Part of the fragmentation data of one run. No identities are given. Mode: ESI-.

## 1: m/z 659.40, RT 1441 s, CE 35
strong (>30%): 599.36 600.30

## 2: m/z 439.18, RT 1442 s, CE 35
strong (>30%): 393.03
medium (5-30%): 218.92 394.04

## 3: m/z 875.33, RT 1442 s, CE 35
strong (>30%): 727.83 828.71
medium (5-30%): 668.17 709.99
weak (<5%): 625.74

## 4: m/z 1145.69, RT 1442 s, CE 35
strong (>30%): 1041.21 1098.83
medium (5-30%): 824.81 841.52 846.31 935.53 971.40 977.12 992.30 1081.39 1088.23 1097.65 1106.77 1128.24

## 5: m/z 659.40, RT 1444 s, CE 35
strong (>30%): 599.34
medium (5-30%): 600.41

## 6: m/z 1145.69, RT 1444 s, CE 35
strong (>30%): 1041.32 1098.83
medium (5-30%): 832.03 857.24 983.50 1074.98 1079.62 1081.54 1097.39 1118.36 1120.91 1123.60 1125.90 1128.73

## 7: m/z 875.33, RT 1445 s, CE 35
strong (>30%): 727.85 828.74
medium (5-30%): 668.10 709.96

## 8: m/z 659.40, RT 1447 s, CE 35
strong (>30%): 599.27 600.32

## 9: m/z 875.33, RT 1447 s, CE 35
strong (>30%): 727.83 828.89
medium (5-30%): 668.17 709.97 828.16

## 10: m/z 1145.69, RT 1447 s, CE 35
strong (>30%): 1041.31 1081.37 1098.95
medium (5-30%): 700.45 857.53 1040.68 1067.67 1099.87 1112.05 1126.31
weak (<5%): 918.80 1036.90 1060.48 1108.21

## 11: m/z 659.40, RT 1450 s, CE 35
strong (>30%): 599.31 600.31

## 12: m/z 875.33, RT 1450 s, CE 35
strong (>30%): 727.83 828.72
medium (5-30%): 668.14 710.14 828.11
weak (<5%): 625.84

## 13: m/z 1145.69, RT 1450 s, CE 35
strong (>30%): 1041.22 1081.35 1098.95
medium (5-30%): 462.74 589.03 667.02 982.14 1012.42 1060.23 1097.25 1098.22 1110.67 1113.42 1127.49

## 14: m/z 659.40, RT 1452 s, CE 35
strong (>30%): 599.33 600.31
weak (<5%): 589.88

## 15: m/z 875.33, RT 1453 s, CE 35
strong (>30%): 727.82 828.66
medium (5-30%): 668.01 710.10

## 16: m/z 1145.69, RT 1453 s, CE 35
strong (>30%): 1041.14 1099.20
medium (5-30%): 982.41 1005.43 1006.35 1026.62 1035.37 1081.06 1097.60 1100.10 1112.12 1127.13
weak (<5%): 780.88 1101.49

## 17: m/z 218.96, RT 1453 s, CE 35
strong (>30%): 160.89
medium (5-30%): 161.95
weak (<5%): 172.92

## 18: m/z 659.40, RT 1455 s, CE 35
strong (>30%): 599.30 600.25

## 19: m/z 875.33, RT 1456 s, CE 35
strong (>30%): 727.90 828.77
medium (5-30%): 668.16 710.04 727.23 828.14

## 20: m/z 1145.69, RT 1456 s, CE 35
strong (>30%): 1041.19 1081.24
medium (5-30%): 796.11 974.68 990.46 1078.71 1098.28 1099.07 1099.77 1102.13 1108.84 1117.71 1128.55 1129.41

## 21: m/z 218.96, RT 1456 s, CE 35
strong (>30%): 160.88
weak (<5%): 161.94

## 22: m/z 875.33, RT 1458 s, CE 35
strong (>30%): 727.89 828.83
medium (5-30%): 668.12 709.99 727.28 828.00

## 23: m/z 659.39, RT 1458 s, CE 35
strong (>30%): 599.29 600.34

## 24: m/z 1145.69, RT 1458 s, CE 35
strong (>30%): 1041.02 1041.65 1081.35 1098.32 1131.69
medium (5-30%): 925.82 982.54 992.44 1038.04 1054.35 1082.00 1099.02 1124.82 1127.30

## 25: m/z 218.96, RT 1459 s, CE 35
strong (>30%): 160.91
medium (5-30%): 161.93
weak (<5%): 175.03

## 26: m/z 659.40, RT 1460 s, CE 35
strong (>30%): 599.28
medium (5-30%): 600.25

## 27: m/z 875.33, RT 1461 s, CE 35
strong (>30%): 727.88 828.72
medium (5-30%): 668.18 709.94
weak (<5%): 625.70

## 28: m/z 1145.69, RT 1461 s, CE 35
strong (>30%): 1041.22 1081.44 1098.59
medium (5-30%): 556.12 962.04 1048.63 1099.33 1109.92 1114.73 1126.19
weak (<5%): 774.03 840.89 907.49 1051.87

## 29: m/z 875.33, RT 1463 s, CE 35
strong (>30%): 727.79 828.79
medium (5-30%): 668.11 710.07 828.14
weak (<5%): 625.82

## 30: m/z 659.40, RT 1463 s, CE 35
strong (>30%): 599.29 600.27

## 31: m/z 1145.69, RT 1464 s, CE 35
strong (>30%): 1041.05 1081.28 1098.97
medium (5-30%): 857.06 1004.61 1023.15 1075.18 1098.15 1115.93 1124.28
weak (<5%): 840.66 1100.84

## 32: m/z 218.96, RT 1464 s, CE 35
strong (>30%): 160.82
medium (5-30%): 161.83

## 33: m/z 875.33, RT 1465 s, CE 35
strong (>30%): 727.85 828.73
medium (5-30%): 668.10 709.98 828.09

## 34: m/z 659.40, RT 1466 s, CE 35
strong (>30%): 599.31 600.27
weak (<5%): 613.15

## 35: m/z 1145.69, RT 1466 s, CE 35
strong (>30%): 1041.18 1098.77
medium (5-30%): 426.06 738.97 841.12 877.97 885.45 1003.32 1012.03 1053.89 1081.02 1099.86 1109.04 1110.28

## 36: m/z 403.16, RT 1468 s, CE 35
strong (>30%): 241.03
medium (5-30%): 197.02 242.09

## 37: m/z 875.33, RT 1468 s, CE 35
strong (>30%): 727.81 828.80
medium (5-30%): 668.07 710.11 828.18

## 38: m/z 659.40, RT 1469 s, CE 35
strong (>30%): 599.32 600.30

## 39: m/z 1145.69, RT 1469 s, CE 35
strong (>30%): 1041.25
medium (5-30%): 679.94 1058.08 1081.44 1098.49 1099.20 1108.95 1123.83 1126.08
weak (<5%): 857.20

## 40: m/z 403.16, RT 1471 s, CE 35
strong (>30%): 240.99
medium (5-30%): 197.12 242.09

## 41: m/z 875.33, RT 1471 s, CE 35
strong (>30%): 727.92 828.76
medium (5-30%): 625.76 668.05 710.00 727.30 828.04

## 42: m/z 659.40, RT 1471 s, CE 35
strong (>30%): 599.31 600.39

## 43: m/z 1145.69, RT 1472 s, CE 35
strong (>30%): 1041.30 1098.07
medium (5-30%): 829.07 857.04 970.96 1005.18 1063.00 1081.47 1099.05 1107.89 1109.17 1126.12 1126.93
weak (<5%): 1112.87

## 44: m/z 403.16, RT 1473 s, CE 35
strong (>30%): 241.04
medium (5-30%): 197.00 242.03

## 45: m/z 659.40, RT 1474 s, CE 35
strong (>30%): 599.32 600.30

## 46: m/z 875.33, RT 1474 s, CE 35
strong (>30%): 727.99 828.81
medium (5-30%): 668.10 710.00 727.31 828.12

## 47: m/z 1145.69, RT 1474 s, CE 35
strong (>30%): 1041.09
medium (5-30%): 628.19 771.34 924.15 1005.48 1008.36 1081.44 1086.51 1097.57 1098.81 1099.80 1109.11 1118.50 1124.38

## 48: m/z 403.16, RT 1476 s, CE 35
strong (>30%): 241.02
medium (5-30%): 197.02 242.01

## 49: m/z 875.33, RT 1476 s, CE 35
strong (>30%): 727.82 828.73
medium (5-30%): 668.17 710.02

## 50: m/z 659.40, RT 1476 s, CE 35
strong (>30%): 599.34 600.34

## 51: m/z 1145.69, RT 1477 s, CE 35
strong (>30%): 1041.19 1099.01
medium (5-30%): 1058.99 1081.45 1097.23 1098.06 1102.64 1112.61 1122.21
weak (<5%): 667.33 984.11 988.10 1099.68

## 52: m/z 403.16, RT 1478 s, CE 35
strong (>30%): 240.99
medium (5-30%): 197.15 242.03

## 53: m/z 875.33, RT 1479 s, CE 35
strong (>30%): 727.92 828.90
medium (5-30%): 625.82 668.07 709.98 727.23 828.23

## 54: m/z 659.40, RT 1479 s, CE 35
strong (>30%): 599.33 600.42
weak (<5%): 613.08

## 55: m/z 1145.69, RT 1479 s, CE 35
strong (>30%): 1041.23 1099.00
medium (5-30%): 857.31 883.57 902.49 1005.24 1081.64 1097.19 1099.92 1109.19 1127.24
weak (<5%): 478.86 849.45 936.16

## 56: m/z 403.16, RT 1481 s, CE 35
strong (>30%): 241.03
medium (5-30%): 197.05 242.10

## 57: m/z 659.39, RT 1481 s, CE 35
strong (>30%): 599.31 600.30

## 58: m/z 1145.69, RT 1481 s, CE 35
strong (>30%): 1041.34 1099.13
medium (5-30%): 804.23 938.46 945.24 970.04 1013.05 1072.66 1074.83 1081.30 1085.54 1096.55 1098.03 1109.27

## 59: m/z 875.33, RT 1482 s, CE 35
strong (>30%): 727.80 828.72
medium (5-30%): 668.10 710.15 827.89

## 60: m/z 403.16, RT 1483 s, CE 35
strong (>30%): 240.96
medium (5-30%): 197.11 241.99

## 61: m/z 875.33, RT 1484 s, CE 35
strong (>30%): 727.80 828.73
medium (5-30%): 668.23 710.00

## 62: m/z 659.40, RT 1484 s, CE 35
strong (>30%): 599.33 600.33

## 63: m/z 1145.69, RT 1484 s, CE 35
strong (>30%): 1041.21 1098.94
medium (5-30%): 1076.72 1081.48 1097.34 1101.23 1108.31 1120.01
weak (<5%): 681.02 962.07 1005.05 1066.98 1124.29 1126.34

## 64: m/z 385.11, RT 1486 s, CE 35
strong (>30%): 264.99 294.99 325.02
medium (5-30%): 222.97 266.04 277.05 296.08 326.04 366.97
weak (<5%): 347.88

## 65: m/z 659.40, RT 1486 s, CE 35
strong (>30%): 599.23
medium (5-30%): 600.34

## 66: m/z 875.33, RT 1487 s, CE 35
strong (>30%): 727.80 828.80
medium (5-30%): 625.78 668.03 710.05
weak (<5%): 827.97

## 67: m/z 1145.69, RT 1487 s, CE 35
strong (>30%): 1041.23 1081.48 1099.10
medium (5-30%): 451.19 631.13 843.10 927.12 959.60 1005.16 1080.24 1085.11 1097.83 1102.22 1108.90

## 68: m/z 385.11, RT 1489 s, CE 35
strong (>30%): 265.06 294.96 325.02
medium (5-30%): 222.94 266.14 277.06 296.01 326.00 366.92
weak (<5%): 247.08 347.87

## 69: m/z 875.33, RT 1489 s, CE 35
strong (>30%): 727.81 828.79
medium (5-30%): 668.09 710.08 727.13

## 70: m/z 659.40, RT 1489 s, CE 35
strong (>30%): 599.32 600.28

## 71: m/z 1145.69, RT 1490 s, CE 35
strong (>30%): 1041.27
medium (5-30%): 857.06 944.86 1005.10 1081.26 1098.09 1098.82 1100.25 1122.97 1126.94
weak (<5%): 1040.66 1108.50 1113.92

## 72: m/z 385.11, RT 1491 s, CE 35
strong (>30%): 265.05 294.97 325.00
medium (5-30%): 222.94 266.00 277.07 295.98 326.04 366.93
weak (<5%): 347.91

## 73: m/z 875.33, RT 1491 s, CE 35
strong (>30%): 727.86 828.87
medium (5-30%): 668.14 710.02 828.12
weak (<5%): 625.81

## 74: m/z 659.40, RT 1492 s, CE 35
strong (>30%): 599.34 600.41

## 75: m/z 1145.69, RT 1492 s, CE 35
strong (>30%): 1041.15
medium (5-30%): 707.89 828.79 857.38 963.96 982.19 1005.16 1081.12 1098.10 1098.97 1109.62 1128.47
weak (<5%): 461.96 902.36

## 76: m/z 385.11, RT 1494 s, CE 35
strong (>30%): 265.00 295.00 325.00
medium (5-30%): 222.93 266.06 277.15 295.93 326.01 367.05
weak (<5%): 247.01 347.95

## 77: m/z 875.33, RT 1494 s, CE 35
strong (>30%): 727.81 828.78
medium (5-30%): 668.01 710.03 828.06
weak (<5%): 625.81

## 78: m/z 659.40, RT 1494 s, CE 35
strong (>30%): 599.31 600.39

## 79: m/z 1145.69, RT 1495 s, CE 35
strong (>30%): 1041.32 1081.43
medium (5-30%): 680.92 838.17 843.08 940.24 1005.19 1027.91 1035.74 1075.47 1097.12 1098.49 1099.28 1102.35

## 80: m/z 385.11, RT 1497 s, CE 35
strong (>30%): 265.02 295.02 325.03
medium (5-30%): 223.00 246.97 266.00 277.09 296.01 326.02 347.92 366.94

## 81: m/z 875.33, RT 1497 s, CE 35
strong (>30%): 727.91 828.70
medium (5-30%): 668.11 709.98 727.30

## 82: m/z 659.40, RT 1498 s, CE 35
strong (>30%): 599.34 600.34

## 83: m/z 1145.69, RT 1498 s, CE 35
strong (>30%): 1041.17 1098.82
medium (5-30%): 649.25 843.30 857.24 945.96 1021.19 1048.59 1059.57 1081.40 1097.28 1100.09 1109.21 1128.78

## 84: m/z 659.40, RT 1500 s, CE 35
strong (>30%): 599.36 600.32

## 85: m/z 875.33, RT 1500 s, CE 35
strong (>30%): 727.76 828.92
medium (5-30%): 625.84 668.07 710.03 828.28

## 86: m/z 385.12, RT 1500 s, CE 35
strong (>30%): 265.03 294.94 325.00
medium (5-30%): 223.05 248.86 265.98 295.94 325.92 347.71 348.97 366.87
weak (<5%): 277.13

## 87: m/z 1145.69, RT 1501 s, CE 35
strong (>30%): 1041.32 1081.33 1099.10
medium (5-30%): 474.48 1003.07 1005.08 1061.85 1082.01 1097.10 1098.46 1101.61 1109.74 1122.70 1125.38

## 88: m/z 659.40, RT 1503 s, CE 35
strong (>30%): 599.32 600.31

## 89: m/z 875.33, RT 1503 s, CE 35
strong (>30%): 727.79 828.72
medium (5-30%): 625.78 668.13 710.03

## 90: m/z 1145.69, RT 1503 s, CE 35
strong (>30%): 1041.41 1081.50 1098.74
medium (5-30%): 577.18 621.52 842.81 857.32 997.04 1005.31 1038.80 1078.54 1097.54 1100.21 1127.39

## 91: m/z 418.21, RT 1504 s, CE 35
strong (>30%): 348.80 350.84 400.18
medium (5-30%): 207.01 208.04 255.99 303.12 305.13 306.06 349.84 370.85 372.75 398.93 401.18
